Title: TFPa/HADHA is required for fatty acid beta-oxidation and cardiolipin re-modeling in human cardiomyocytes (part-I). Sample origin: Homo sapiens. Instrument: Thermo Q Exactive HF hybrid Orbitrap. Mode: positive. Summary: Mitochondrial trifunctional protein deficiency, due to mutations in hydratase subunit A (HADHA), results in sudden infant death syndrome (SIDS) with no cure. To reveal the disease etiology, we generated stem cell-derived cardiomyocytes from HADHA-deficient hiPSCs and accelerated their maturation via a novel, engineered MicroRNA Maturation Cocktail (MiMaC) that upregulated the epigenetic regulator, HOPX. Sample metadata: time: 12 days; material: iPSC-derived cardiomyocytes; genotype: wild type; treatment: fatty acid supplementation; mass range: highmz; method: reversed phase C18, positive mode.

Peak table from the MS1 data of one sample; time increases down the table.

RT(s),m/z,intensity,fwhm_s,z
357,1930.9091,1.7e5,2,1
357,1931.3833,1.3e5,2,-
357,1933.3785,9.5e4,4,1
357,1558.1077,2.1e5,2,1
357,1544.6171,1.7e5,4,1
357,1533.6259,1.4e5,2,1
357,1519.6128,1.3e5,3,-
357,1556.6136,8.6e4,2,1
358,1926.4330,1.5e5,2,-
358,1935.4223,1.4e5,2,-
358,1934.9133,1.3e5,5,1
358,1922.4113,1.2e5,2,1
358,1903.4181,8.9e4,3,-
358,1507.6137,7.2e4,3,1
358,1560.2073,3.2e5,6,-
358,1555.1243,2.5e5,4,-
358,1534.1088,2.5e5,3,1
358,1488.1169,1.8e5,3,1
358,1928.4083,1.6e5,3,-
358,1915.4247,1.5e5,2,-
358,1549.6522,1.5e5,4,-
358,1930.4241,1.3e5,2,-
358,1536.6362,1.3e5,4,1
358,1928.9260,1.3e5,3,1
358,1547.6280,1.2e5,2,-
358,1585.1126,1.2e5,2,-
358,1923.9194,1.2e5,3,1
358,1926.9292,1.2e5,2,-
358,1933.4216,1.1e5,3,-
358,1937.9335,1.1e5,5,1
358,1546.6446,1.0e5,2,-
358,1951.9334,9.3e4,2,-
358,1525.6419,8.3e4,3,1
358,1513.6320,4.2e4,2,-
359,1571.6656,1.5e5,2,-
359,1559.6440,9.5e4,3,-
359,1610.1338,6.6e4,2,1
359,1560.1111,2.9e5,4,1
359,1595.2387,2.4e5,3,1
359,1578.6851,2.0e5,6,-
359,1550.4386,8.5e4,2,1
360,1494.1742,2.1e5,5,-
360,1550.6515,2.0e5,5,-
360,1574.6862,1.8e5,4,2
360,1954.9509,1.4e5,6,2
360,1538.6560,1.4e5,4,1
360,1576.6764,1.2e5,5,-
360,1935.9534,1.2e5,5,-
360,1544.6574,8.2e4,3,-
360,1579.6771,3.3e5,5,1
360,1597.7343,2.9e5,3,-
360,1547.2428,2.8e5,4,-
360,1590.6935,2.7e5,6,1
360,1957.9733,1.8e5,4,1
360,1950.9761,1.8e5,4,2
360,1555.6717,1.8e5,3,2
360,1958.4676,1.8e5,5,1
360,1202.9176,1.7e5,2,2
360,1566.6759,1.7e5,3,1
360,1562.6630,1.6e5,4,1
360,1932.9494,1.3e5,4,-
360,1952.4537,1.2e5,3,1
360,1942.4531,1.2e5,5,2
360,1245.4106,1.2e5,3,2
360,1608.6538,9.8e4,3,-
360,1208.3965,9.3e4,2,-
360,1940.4486,8.2e4,4,-
360,1509.1378,7.9e4,4,-
360,1227.9591,6.0e4,2,-
360,1664.1553,5.9e4,7,-
361,1215.9301,4.1e5,3,2
361,1961.4754,2.2e5,4,1
361,1609.7434,2.2e5,3,-
361,1624.6830,1.7e5,4,2
361,1639.7132,1.6e5,3,2
361,1251.8283,1.2e5,3,1
361,1627.6919,3.8e5,4,1
361,1982.0245,3.6e5,3,-
361,1986.9862,3.3e5,4,-
361,1985.4850,3.0e5,5,1
361,1631.1797,3.0e5,6,-
361,1982.5189,2.8e5,3,-
361,1973.4697,2.8e5,5,2
361,1967.9782,2.6e5,6,-
361,1656.1675,2.3e5,5,1
361,1522.2015,2.2e5,4,1
361,1557.6960,2.2e5,3,1
361,1233.3838,2.1e5,5,2
361,1969.9672,2.0e5,4,1
361,1654.1803,1.8e5,7,-
361,1612.7239,1.8e5,3,-
361,1576.6141,1.7e5,3,1
361,1949.4685,1.6e5,3,1
361,1577.6747,1.5e5,4,-
361,1238.8941,1.5e5,2,-
361,1551.6508,1.5e5,4,1
361,1201.3913,1.4e5,4,2
361,1230.8812,1.4e5,3,2
361,1534.2075,1.4e5,6,-
361,1632.6765,1.4e5,3,1
361,1579.4690,1.3e5,2,-
361,1240.8634,1.2e5,4,1
361,1246.9006,1.1e5,4,1
361,1667.2028,1.1e5,2,-
361,1637.6912,1.1e5,2,2
361,1238.3574,1.1e5,4,2
361,1221.9024,9.5e4,4,-
361,1262.3603,7.4e4,2,2
362,1978.9862,2.5e5,5,2
362,1616.1970,2.1e5,3,-
362,1650.1592,1.7e5,4,1
362,1641.6917,1.2e5,4,2
362,1243.3728,1.1e5,3,2
362,1662.1683,8.9e4,5,-
362,1576.9850,4.1e5,5,-
362,1217.9180,2.0e5,5,2
363,1996.5048,4.3e5,3,1
363,1624.2281,4.3e5,4,1
363,1996.9994,4.1e5,3,1
363,1613.6937,3.7e5,4,2
363,1555.1941,3.7e5,5,-
363,1589.6934,3.5e5,5,-
363,1990.9668,2.8e5,6,-
363,1979.9635,2.7e5,3,1
363,1572.6665,2.7e5,4,1
363,1983.9598,2.5e5,6,-
363,1970.4515,2.5e5,3,1
363,1966.9662,2.3e5,5,-
363,1966.4746,2.2e5,6,-
363,1639.1680,1.7e5,5,-
363,1626.6831,1.7e5,3,-
363,1621.6633,1.6e5,5,1
363,1957.4579,1.5e5,7,-
363,1655.1922,1.3e5,4,-
363,1219.3775,1.1e5,4,2
363,1635.6644,8.4e4,4,-
363,1684.1527,7.7e4,3,-
363,1646.1356,7.2e4,5,-
363,1644.6411,6.7e4,4,2
363,1606.6809,3.6e5,3,1
363,1593.6709,3.0e5,3,1
363,1987.4823,2.5e5,5,1
363,1991.4592,2.4e5,5,-
363,1617.6735,2.2e5,5,2
363,1988.9789,2.2e5,4,2
363,1621.1550,2.1e5,3,1
363,1283.8570,2.0e5,4,1
363,1968.4670,2.0e5,5,1
363,1208.3852,1.9e5,3,2
363,1615.7047,1.9e5,5,1
363,1546.1130,1.9e5,5,-
363,1605.6520,1.7e5,2,-
363,1583.6787,1.7e5,5,-
363,1574.1613,1.7e5,4,-
363,1630.6762,1.3e5,7,1
363,1239.8608,1.1e5,2,-
363,1660.1455,1.1e5,6,-
363,1248.8552,9.6e4,3,-
363,1639.6509,4.1e4,3,-
364,1548.1271,3.1e5,3,-
364,1980.4522,2.0e5,2,-
364,1982.4382,1.9e5,3,1
364,1652.2567,1.6e5,3,-
364,1957.9338,1.2e5,4,1
364,1963.4284,9.9e4,3,-
364,1559.6459,6.9e4,4,-
364,1206.8667,6.2e4,2,-
364,1213.3701,6.1e4,2,-
364,1498.1221,3.5e5,4,1
364,1634.2156,2.6e5,5,-
364,1640.1883,2.4e5,4,1
364,1605.1511,2.2e5,4,-
364,1522.1132,2.0e5,4,1
364,1584.6557,1.7e5,7,1
364,1619.6482,1.5e5,6,1
364,1999.4411,1.3e5,2,-
364,1596.6453,1.2e5,3,2
364,1969.9334,1.1e5,3,-
364,1601.6412,1.1e5,3,2
364,1521.1050,1.0e5,4,-
364,1235.3575,8.1e4,3,-
364,1643.6451,7.1e4,3,2
364,1648.1412,6.7e4,2,-
364,1658.6317,5.3e4,3,2
364,1655.6386,4.9e4,2,1
364,1216.3602,4.7e4,5,-
365,1598.6533,2.1e5,2,-
365,1608.6510,1.8e5,2,1
365,1994.9308,1.5e5,2,1
365,1972.9222,1.4e5,3,1
365,1575.1327,1.0e5,3,-
365,1305.8401,9.3e4,3,1
365,1629.6501,9.3e4,1,-
365,1955.9237,6.9e4,4,-
365,1221.3473,6.8e4,2,2
365,1223.8646,5.7e4,3,2
365,1637.6333,5.1e4,2,1
365,1249.3622,5.1e4,5,-
365,1210.3607,4.8e4,2,2
365,1646.6398,4.8e4,2,2
365,1636.1306,3.0e5,4,1
365,1550.1356,2.4e5,4,1
365,1658.1153,1.4e5,4,1
365,1986.4325,1.3e5,3,-
365,1961.9261,9.9e4,4,-
365,1575.6360,8.9e4,4,-
365,1624.6261,6.6e4,2,1
365,1953.4233,5.6e4,3,1
365,1487.1275,5.0e4,2,1
365,1637.2618,4.6e4,3,-
366,1610.1105,3.7e5,2,1
366,1992.9262,1.0e5,1,-
366,1975.9287,8.4e4,2,-
366,1600.6367,8.3e4,2,-
366,1635.0922,8.1e4,2,-
366,1655.1821,8.0e4,2,-
366,1959.4230,7.7e4,3,-
366,1949.4093,7.6e4,3,-
366,1963.9187,7.5e4,2,-
366,1964.4194,7.2e4,2,1
366,1624.1117,7.2e4,2,1
366,1615.6517,6.8e4,1,-
366,1950.9138,6.7e4,3,1
366,1568.6283,5.0e4,2,-
366,1573.6368,4.9e4,2,2
366,1944.4100,4.2e4,3,-
366,1427.1061,1.6e5,3,1
366,1573.1389,1.5e5,2,1
366,1532.1594,1.5e5,5,-
366,1510.1728,1.2e5,3,1
366,1962.4112,8.7e4,2,-
366,1587.6300,7.4e4,2,1
366,1967.9205,7.3e4,2,-
366,1945.9208,6.9e4,1,1
366,1578.6168,6.5e4,1,-
366,1570.6309,6.0e4,3,1
366,1611.6307,5.6e4,2,-
366,1590.6335,5.5e4,2,1
366,1652.0990,3.9e4,2,-
366,1632.0895,1.5e5,3,1
366,1958.9123,7.2e4,2,1
366,1943.9151,5.7e4,2,-
366,1599.1044,5.2e4,2,-
366,1935.4054,5.2e4,1,-
366,1648.1178,4.7e4,2,-
366,1395.8703,4.7e4,3,1
366,1550.6198,4.6e4,3,1
366,1946.4057,4.6e4,3,2
366,1938.8990,4.3e4,3,1
366,1564.6307,4.2e4,2,1
366,1939.4136,4.1e4,2,-
366,1555.6239,3.8e4,2,-
366,1951.4140,6.2e4,2,-
366,1927.8894,4.2e4,1,-
366,1923.8966,3.8e4,2,-
367,1936.8999,4.5e4,2,2
367,1932.8919,4.7e4,3,-
367,1934.8978,4.4e4,4,-
367,1609.0802,4.2e4,2,-
367,1968.9122,4.1e4,1,-
367,1990.3951,3.9e4,1,-
367,1981.3876,3.8e4,1,-
367,1992.3931,3.8e4,1,1
367,1919.8988,3.7e4,3,-
367,1512.0980,4.1e5,3,1
367,1538.1210,3.8e5,3,1
367,1534.0784,2.1e5,3,1
367,1561.1016,2.1e5,3,-
367,1556.0615,1.4e5,3,1
367,1542.1708,1.3e5,2,-
367,1582.0712,1.2e5,3,1
367,1453.1219,9.6e4,3,1
367,1473.1086,7.2e4,4,-
367,1256.0039,6.5e4,3,1
367,1607.0860,5.2e4,1,-
367,1975.8995,5.0e4,1,-
367,1914.8879,4.4e4,3,-
367,1922.8994,4.3e4,4,-
367,1933.3955,4.3e4,3,-
367,1945.8934,4.3e4,2,-
367,1558.5983,3.9e4,2,-
367,1901.8810,3.8e4,3,-
367,1547.6099,4.5e4,3,1
367,1969.3770,3.8e4,2,-
367,1918.8643,3.8e4,2,-
368,1921.8875,3.8e4,3,-
368,1484.0645,3.0e5,3,-
368,1530.1488,2.5e5,4,-
368,1553.1274,1.5e5,5,-
368,1578.1408,1.1e5,5,1
368,1472.1034,9.6e4,5,-
368,1536.1819,8.0e4,3,1
368,1465.0927,7.7e4,3,-
368,1209.7312,7.5e4,6,1
368,1568.1904,7.3e4,1,-
368,1448.1061,6.7e4,4,1
368,1494.0862,5.4e4,3,1
368,1470.0879,5.0e4,3,1
368,1611.2429,4.9e4,1,-
368,1916.8924,4.9e4,2,-
368,1612.2662,4.7e4,1,-
368,1633.2178,4.3e4,1,-
368,1930.8680,4.0e4,2,-
368,1907.8717,4.0e4,2,-
368,1509.0663,3.9e4,2,-
368,1956.8780,3.9e4,2,-
368,1616.2015,3.8e4,1,1
369,1485.0683,2.6e5,3,1
369,1506.0456,2.4e5,3,1
369,1464.0885,2.1e5,3,-
369,1443.1131,8.3e4,3,-
369,1541.1663,5.7e4,1,-
369,1403.1645,1.3e5,4,1
369,1542.0737,5.6e4,2,1
369,1542.0848,5.0e4,3,1
369,1544.2081,7.4e4,1,-
370,1376.1410,2.7e5,3,1
370,1496.1031,1.7e5,3,1
370,1417.8068,1.7e5,3,1
370,1532.0511,1.6e5,2,1
370,1402.1593,1.4e5,4,-
370,1587.1278,1.2e5,5,-
370,1257.0714,1.0e5,4,1
370,1518.0872,9.5e4,2,1
370,1308.0838,9.2e4,3,1
370,1410.1614,8.9e4,2,1
370,1541.0689,7.2e4,2,-
370,1609.1094,6.5e4,5,-
370,1386.1622,5.9e4,3,-
370,1413.1787,5.7e4,2,-
370,1391.7895,5.4e4,3,1
370,1540.0589,4.6e4,2,-
370,1286.0967,4.5e4,3,1
370,1385.1473,4.2e4,2,-
370,1381.8286,3.9e4,2,-
370,1510.0750,2.0e5,2,1
370,1378.8274,4.8e4,4,-
371,1375.8209,3.5e5,4,1
371,1474.1206,3.3e5,3,1
371,1344.1643,1.5e5,3,1
371,1568.0905,9.4e4,5,1
371,1946.3912,7.7e4,3,2
371,1501.6048,7.1e4,3,-
371,1360.6993,6.7e4,4,-
371,1360.0986,5.6e4,3,-
371,1948.8892,5.0e4,3,-
371,1505.6082,5.0e4,2,-
371,1867.8951,4.2e4,3,-
371,1973.3878,3.8e4,6,-
371,1542.1754,3.9e5,3,1
371,1564.1532,3.3e5,4,1
371,1556.1640,3.1e5,5,1
371,1334.0839,2.7e5,3,1
371,1319.8571,2.4e5,4,1
371,1590.1696,2.2e5,5,1
371,1312.1103,1.9e5,2,1
371,1354.8946,1.5e5,4,1
371,1582.1768,1.4e5,3,1
371,1576.2069,1.3e5,3,1
371,1293.8416,1.0e5,4,1
371,1874.8898,7.8e4,2,-
371,1939.8973,7.2e4,6,-
371,1342.0972,6.5e4,3,1
371,1320.1177,6.0e4,3,-
371,1950.3858,6.0e4,2,-
371,1931.9020,5.7e4,2,-
371,1955.3621,5.4e4,3,-
371,1960.3682,5.2e4,3,-
371,1480.1373,5.2e4,5,-
371,1512.6104,5.1e4,4,-
371,1411.0696,4.0e4,2,1
372,1560.1919,3.1e5,4,1
372,1529.6078,3.0e5,4,2
372,1546.1070,2.7e5,5,1
372,1506.1458,2.1e5,4,1
372,1349.8086,1.7e5,4,1
372,1917.8890,1.7e5,4,-
372,1533.6059,1.6e5,4,-
372,1507.6209,1.2e5,3,-
372,1533.1512,1.1e5,2,-
372,1328.8760,7.7e4,3,1
372,1598.1809,7.5e4,3,1
372,1937.8823,6.9e4,2,-
372,1588.2190,6.8e4,3,-
372,1958.3767,5.1e4,5,-
372,1869.4077,4.7e4,3,-
372,1910.3871,2.6e5,4,1
372,1523.6157,1.7e5,4,1
372,1928.8868,1.2e5,5,-
372,1552.0661,1.2e5,4,1
372,1596.2223,5.9e4,4,-
372,1865.9039,4.8e4,4,-
373,1956.8985,5.8e4,5,-
373,1514.6146,4.0e5,4,1
373,1890.8985,2.7e5,4,2
373,1530.6103,2.2e5,4,2
373,1462.1217,1.7e5,4,1
373,1586.2146,1.6e5,4,1
373,1534.6065,1.4e5,5,-
373,1875.8960,1.1e5,5,2
